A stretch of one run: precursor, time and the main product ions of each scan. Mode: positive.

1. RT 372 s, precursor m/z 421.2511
mz,intensity
149.0250,9
173.0125,9
174.9922,10
335.1728,20
337.1807,18
339.1973,16
353.1832,11
355.1918,20
357.2083,100
358.2115,29
359.2085,15
375.2178,56
376.2212,16
377.2262,12

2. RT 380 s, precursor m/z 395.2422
mz,intensity
81.0710,8
85.0771,7
95.0866,8
109.1026,17
174.9924,7
189.0085,8
303.2353,17
331.1830,21
349.1944,16
349.2408,40
354.3718,56
355.3796,9
371.1935,7
395.2399,100

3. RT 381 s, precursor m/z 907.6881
mz,intensity
171.0152,12
197.0142,21
213.0063,43
214.9867,40
229.0016,100
230.0045,12
232.9998,22
247.0163,26
267.0935,24
307.2143,12
433.2979,75
434.3083,34
601.4841,96
602.4875,56

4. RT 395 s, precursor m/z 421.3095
mz,intensity
85.0772,1
309.1852,4
310.1934,1
357.2132,1
359.2139,1
365.2049,1
365.2471,15
366.2499,5
421.3096,100

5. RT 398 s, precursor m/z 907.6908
mz,intensity
171.0161,18
197.0144,19
213.0064,30
214.9858,34
229.0012,100
230.0042,16
232.9995,19
247.0147,20
267.0938,14
281.1101,15
433.2976,46
434.3081,16
601.4859,75
602.4878,37

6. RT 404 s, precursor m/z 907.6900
mz,intensity
197.0145,20
213.0062,38
214.9859,39
229.0013,100
232.9989,18
247.0157,29
267.0938,16
281.1104,19
283.0888,16
297.1037,15
433.2981,63
434.3031,28
601.4843,79
602.4908,41

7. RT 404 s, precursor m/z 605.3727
mz,intensity
85.0766,100
111.0932,5
130.9890,4
131.0828,21
177.1286,12
263.1670,6
337.8307,4
384.8342,4
498.3481,4
563.2741,4

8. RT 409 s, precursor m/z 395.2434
mz,intensity
85.0771,5
95.0867,7
110.0722,8
112.0880,8
173.0130,8
189.0072,10
197.0851,6
303.2328,10
331.1827,12
349.1944,18
349.2403,57
350.2421,10
379.3196,8
395.2401,100

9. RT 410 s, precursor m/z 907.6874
mz,intensity
171.0162,21
197.0145,17
213.0094,34
214.9893,38
229.0014,100
230.0040,13
247.0155,23
254.9658,13
267.0941,15
281.1105,18
433.2994,45
434.3067,16
601.4854,81
602.4843,28

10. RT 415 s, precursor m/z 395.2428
mz,intensity
85.0773,4
95.0869,6
110.0727,8
112.0880,7
151.0986,4
173.0124,5
174.9919,6
189.0086,7
303.2338,6
331.1830,8
349.1978,8
349.2411,38
350.2423,7
395.2404,100

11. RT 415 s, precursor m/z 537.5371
mz,intensity
281.2951,31
282.2837,100
283.2828,24
299.3055,26
300.3116,6
537.5441,9

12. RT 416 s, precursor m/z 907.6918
mz,intensity
171.0163,19
197.0142,17
213.0065,34
214.9853,36
229.0013,100
230.0049,20
232.9996,19
247.0120,34
281.1104,21
325.0825,16
433.2972,51
434.2993,23
601.4871,80
602.4884,36

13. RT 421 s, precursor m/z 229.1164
mz,intensity
106.0415,15
110.0716,14
122.0730,11
147.0684,45
147.0807,20
148.0886,14
149.0823,16
163.1000,10
165.0086,9
187.0979,37
188.0937,15
188.1082,100
189.1133,20
190.1086,11

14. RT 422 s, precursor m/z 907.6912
mz,intensity
171.0165,24
197.0144,22
213.0062,33
214.9866,44
229.0012,100
233.0004,19
247.0122,34
254.9665,19
267.0940,17
307.2155,15
433.2982,47
434.3089,23
601.4868,92
602.4849,53

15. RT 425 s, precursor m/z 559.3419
mz,intensity
85.0775,5
95.0506,7
127.0214,9
128.9231,9
149.0983,7
183.0866,5
204.9541,13
222.9646,83
223.9673,7
278.9992,5
279.0271,100
280.0303,13
281.0282,5
335.0891,12

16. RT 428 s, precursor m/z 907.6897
mz,intensity
91.0587,18
171.0162,22
197.0141,18
213.0064,34
214.9861,28
229.0013,100
230.0051,16
232.9998,25
247.0114,29
283.0885,9
433.2970,49
434.3090,23
601.4849,70
602.4882,42

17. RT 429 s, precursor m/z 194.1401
mz,intensity
85.0765,54
97.0765,42
109.0763,36
110.0716,60
111.0919,86
112.0873,100
136.0868,94
138.1024,35
149.0821,52
150.1045,30
151.0995,39
153.1133,60
177.1134,71
194.1427,78

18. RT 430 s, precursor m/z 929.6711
mz,intensity
86.8884,2
87.0454,2
125.1414,2
357.9276,2
929.6717,100

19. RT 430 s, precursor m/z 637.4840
mz,intensity
177.1297,17
191.1093,14
233.1903,72
234.1969,16
293.1588,13
295.1695,22
349.2226,19
395.2293,18
405.3033,13
433.2790,13
563.4092,31
564.4225,19
619.4710,100
620.4765,55

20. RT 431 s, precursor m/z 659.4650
mz,intensity
87.0454,1
115.0766,2
117.0925,4
175.1347,2
233.1777,1
264.2715,1
355.2865,2
419.2629,6
420.2684,2
437.4164,1
491.2850,2
659.4642,100

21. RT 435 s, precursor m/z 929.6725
mz,intensity
112.1492,2
153.9267,1
220.1249,2
325.8947,2
373.2383,2
893.8450,2
929.6717,100

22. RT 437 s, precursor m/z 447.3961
mz,intensity
82.9898,100
83.9349,5
85.1026,34
110.0727,22
168.9586,4
201.1296,16
275.8815,4
340.3728,5
375.2238,8

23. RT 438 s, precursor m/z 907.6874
mz,intensity
91.0588,29
171.0158,22
213.0095,41
214.9894,39
229.0011,100
232.9992,11
247.0158,35
248.9941,11
281.1089,12
359.0325,11
433.2985,62
434.3069,14
601.4845,95
602.4914,54

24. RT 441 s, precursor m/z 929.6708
mz,intensity
117.0927,2
208.8486,1
462.0559,1
602.0364,1
717.1960,1
929.6714,100

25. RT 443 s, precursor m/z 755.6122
mz,intensity
81.0711,4
85.1030,3
110.0399,3
121.1021,5
143.1092,4
186.0643,3
275.9102,4
348.0071,4
359.8372,4
755.6132,100

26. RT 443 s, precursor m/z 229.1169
mz,intensity
106.0404,14
110.0728,12
122.0730,11
130.9667,18
147.0682,45
147.0806,15
148.0887,21
149.0840,17
165.0104,11
187.0977,41
188.1081,100
189.1138,21
190.1093,12
211.1291,15

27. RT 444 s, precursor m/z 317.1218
mz,intensity
80.9493,10
82.9460,3
90.9773,3
92.0510,2
97.0772,3
109.0773,2
110.0725,6
112.0880,4
113.0608,5
151.1003,2
161.9164,2
301.1864,3
317.1205,100

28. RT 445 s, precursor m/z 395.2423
mz,intensity
90.9772,17
158.9662,13
174.9912,3
189.0074,4
206.1203,12
303.2346,15
331.1832,4
349.1948,9
349.2337,41
350.2449,10
367.2018,4
379.1945,3
379.3195,4
395.2409,100

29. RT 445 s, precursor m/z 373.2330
mz,intensity
90.9771,77
254.7655,5
268.2756,5
327.2272,100
328.2328,18

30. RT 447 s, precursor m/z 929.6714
mz,intensity
128.0985,1
210.8430,1
254.1405,1
487.5020,1
553.3235,1
591.9240,1
608.3676,1
772.4952,1
914.9028,1
929.6713,100

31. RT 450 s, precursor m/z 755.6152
mz,intensity
81.0710,4
95.0866,5
109.1027,5
111.0816,3
121.1024,4
197.8793,2
260.8827,3
755.6150,100

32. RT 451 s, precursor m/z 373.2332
mz,intensity
80.9489,3
90.9771,79
327.1919,6
327.2267,100
328.2349,13
373.2376,17

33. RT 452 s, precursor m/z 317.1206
mz,intensity
80.9484,22
82.9461,9
90.9776,6
110.0723,3
112.0880,2
114.0632,2
136.0886,3
146.9002,2
150.1033,2
151.0986,2
158.9661,2
303.9521,2
317.1204,100

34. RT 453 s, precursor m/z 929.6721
mz,intensity
422.2715,1
737.6957,1
929.6710,100

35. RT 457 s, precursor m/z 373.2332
mz,intensity
90.9772,80
327.1912,4
327.2269,100
328.2296,25
329.2463,4
373.2363,27

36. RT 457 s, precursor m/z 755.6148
mz,intensity
81.0712,5
95.0867,6
109.1027,3
194.0491,3
320.8047,3
501.3983,3
697.7498,3
744.6846,4
755.6132,100

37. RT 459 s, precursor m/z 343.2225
mz,intensity
80.9491,15
85.0773,8
90.9771,28
98.0734,4
105.0350,16
107.9684,18
110.0723,5
112.0880,12
163.0776,20
299.1999,22
301.1442,5
302.1472,8
303.0856,5
343.2223,100

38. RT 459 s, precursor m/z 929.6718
mz,intensity
97.1028,1
155.1332,1
174.8214,1
179.8008,1
893.6577,1
929.6712,100

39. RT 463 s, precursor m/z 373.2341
mz,intensity
80.9490,7
90.9771,68
327.1913,5
327.2268,100
328.2301,21
373.2364,23

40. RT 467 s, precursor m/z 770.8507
mz,intensity
80.9485,6
90.9771,42
158.9640,41
216.9223,7
226.9303,5
226.9513,100
227.9583,4
294.9385,9
296.8702,4
306.8986,3
362.9259,24
430.9131,11

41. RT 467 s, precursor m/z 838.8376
mz,intensity
80.9487,12
90.9772,53
158.9637,44
182.9123,4
203.1887,4
216.9258,16
226.9512,100
296.8699,14
362.9319,21
398.4270,4
430.9217,20
432.8452,6
642.4677,4
763.7192,5

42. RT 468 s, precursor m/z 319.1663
mz,intensity
90.9779,3
184.8895,4
216.8491,7
234.8600,20
244.8595,9
246.8607,3
254.8443,8
256.8438,16
272.8548,22
273.8619,7
274.8255,3
274.8545,76
297.8750,6
319.1663,100

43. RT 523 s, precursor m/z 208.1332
mz,intensity
84.9611,16
86.0612,4
107.0505,9
143.9980,4
149.0598,76
150.0650,13
151.0404,10
174.9879,12
184.9692,63
185.9279,29
186.9684,4
192.1043,12
203.9383,100
208.1365,70

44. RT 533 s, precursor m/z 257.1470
mz,intensity
140.0682,100
141.0725,6
194.9455,3
197.8934,9
215.9038,3
217.9616,5
234.9549,13
253.8838,11
257.1494,8

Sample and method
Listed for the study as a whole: Homo sapiens, environmental samples
MS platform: Orbitrap (Q-Exactive)
Preparation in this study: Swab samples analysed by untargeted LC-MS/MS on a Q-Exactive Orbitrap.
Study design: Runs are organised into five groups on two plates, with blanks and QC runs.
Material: swab
Repository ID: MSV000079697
